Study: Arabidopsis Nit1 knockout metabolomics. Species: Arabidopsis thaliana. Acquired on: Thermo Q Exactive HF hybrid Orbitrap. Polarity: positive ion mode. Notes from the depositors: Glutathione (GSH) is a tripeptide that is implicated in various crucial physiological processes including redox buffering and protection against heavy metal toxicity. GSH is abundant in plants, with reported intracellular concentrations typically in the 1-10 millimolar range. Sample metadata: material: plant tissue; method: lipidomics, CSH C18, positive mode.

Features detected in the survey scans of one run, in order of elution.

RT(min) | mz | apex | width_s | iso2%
5.86 | 749.624 | 1.8e6 | 3 | -
5.86 | 573.488 | 1.7e6 | 3 | 10
5.86 | 152.128 | 1.4e6 | 3 | -
5.86 | 617.515 | 1.3e6 | 3 | -
5.86 | 789.617 | 1.3e6 | 3 | 20
5.86 | 152.132 | 9.4e5 | 3 | -
5.86 | 337.274 | 8.3e5 | 3 | -
5.86 | 153.367 | 6.4e5 | 3 | -
5.86 | 508.582 | 5.6e5 | 3 | -
5.86 | 158.632 | 4.8e5 | 3 | -
5.86 | 153.371 | 4.4e5 | 3 | -
5.86 | 152.383 | 4.0e5 | 3 | -
5.86 | 697.455 | 3.8e5 | 3 | -
5.86 | 661.551 | 3.6e5 | 2 | -
5.86 | 698.459 | 3.4e5 | 3 | -
5.87 | 655.471 | 9.3e5 | 3 | -
5.87 | 599.504 | 5.2e5 | 3 | -
5.87 | 937.606 | 3.4e5 | 3 | -
5.87 | 1165.010 | 1.1e6 | 2 | 27
5.87 | 1192.027 | 4.3e5 | 3 | -
5.89 | 214.070 | 3.3e5 | 7 | -
5.89 | 607.392 | 4.9e5 | 4 | -
5.90 | 778.591 | 4.0e6 | 3 | 12
5.90 | 736.544 | 2.0e6 | 4 | -
5.90 | 165.861 | 1.9e6 | 3 | -
5.90 | 165.865 | 1.2e6 | 3 | -
5.90 | 166.111 | 9.0e5 | 3 | -
5.90 | 170.117 | 8.7e5 | 3 | -
5.90 | 722.531 | 7.7e5 | 3 | -
5.90 | 792.607 | 6.2e5 | 4 | -
5.90 | 800.617 | 6.2e5 | 3 | -
5.90 | 170.122 | 5.8e5 | 4 | -
5.90 | 731.493 | 5.7e5 | 3 | -
5.90 | 166.116 | 5.5e5 | 3 | -
5.90 | 664.392 | 5.2e5 | 3 | -
5.90 | 694.496 | 4.5e5 | 3 | -
5.90 | 187.636 | 4.4e5 | 4 | -
5.90 | 170.368 | 4.1e5 | 3 | -
5.91 | 701.411 | 9.8e5 | 2 | -
5.91 | 788.618 | 9.3e5 | 2 | -
5.91 | 723.509 | 8.6e5 | 2 | -
5.91 | 848.505 | 8.2e5 | 4 | 22
5.91 | 1126.044 | 4.6e5 | 3 | -
5.91 | 304.211 | 4.2e5 | 4 | -
5.91 | 818.563 | 4.1e5 | 3 | -
5.91 | 639.641 | 4.1e5 | 2 | -
5.91 | 722.501 | 3.7e5 | 3 | -
5.91 | 963.589 | 3.5e5 | 3 | -
5.91 | 753.424 | 3.4e5 | 3 | -
5.93 | 887.566 | 1.0e6 | 5 | 16
5.94 | 308.208 | 3.9e5 | 11 | -
5.96 | 577.520 | 4.1e6 | 3 | 9
5.96 | 339.290 | 3.9e6 | 3 | 2
5.96 | 802.642 | 2.9e6 | 3 | 13
5.96 | 595.530 | 1.5e6 | 3 | -
5.96 | 795.539 | 1.5e6 | 3 | 16
5.96 | 187.062 | 9.2e5 | 43 | -
5.96 | 801.621 | 6.3e5 | 3 | -
5.96 | 837.524 | 5.9e5 | 4 | 35
5.96 | 847.552 | 5.7e5 | 3 | -
5.96 | 194.888 | 5.4e5 | 4 | -
5.96 | 532.440 | 5.1e5 | 5 | -
5.96 | 193.649 | 4.4e5 | 3 | -
5.96 | 612.557 | 4.2e5 | 2 | -
5.96 | 770.571 | 2.7e6 | 3 | 14
5.96 | 188.055 | 6.0e5 | 14 | -
5.96 | 792.554 | 4.6e5 | 4 | -
5.96 | 904.567 | 4.5e5 | 3 | -
5.96 | 796.585 | 3.4e5 | 3 | -
5.97 | 214.070 | 3.8e5 | 8 | -
5.98 | 909.538 | 3.2e6 | 4 | 36
5.98 | 908.532 | 5.4e5 | 8 | -
5.99 | 436.343 | 8.1e5 | 12 | -
5.99 | 324.217 | 3.3e6 | 14 | -
5.99 | 891.528 | 2.2e6 | 4 | 39
5.99 | 762.602 | 1.2e6 | 4 | 11
5.99 | 931.521 | 1.1e6 | 3 | 33
5.99 | 596.528 | 8.4e5 | 4 | -
6.00 | 660.558 | 7.3e5 | 3 | -
6.00 | 863.511 | 3.3e5 | 5 | -
6.02 | 749.624 | 2.3e6 | 4 | 23
6.02 | 938.679 | 3.3e6 | 3 | 21
6.02 | 925.534 | 1.9e6 | 4 | 40
6.02 | 947.516 | 5.0e5 | 3 | 42
6.02 | 812.694 | 4.7e5 | 4 | -
6.02 | 665.512 | 3.5e5 | 3 | -
6.03 | 768.578 | 2.1e6 | 3 | 17
6.03 | 805.581 | 1.4e6 | 3 | 19
6.03 | 413.267 | 1.1e6 | 8 | -
6.04 | 903.565 | 8.6e5 | 4 | 29
6.04 | 187.058 | 6.2e5 | 14 | -
6.05 | 214.102 | 1.3e6 | 19 | -
6.05 | 325.221 | 6.3e5 | 13 | -
6.05 | 214.106 | 5.4e5 | 30 | -
6.06 | 141.001 | 4.1e6 | 27 | -
6.06 | 214.080 | 1.4e6 | 13 | -
6.06 | 159.031 | 8.9e5 | 19 | -
6.06 | 214.034 | 3.6e5 | 7 | -
6.07 | 236.168 | 1.8e6 | 14 | -
6.07 | 214.074 | 6.0e5 | 16 | -
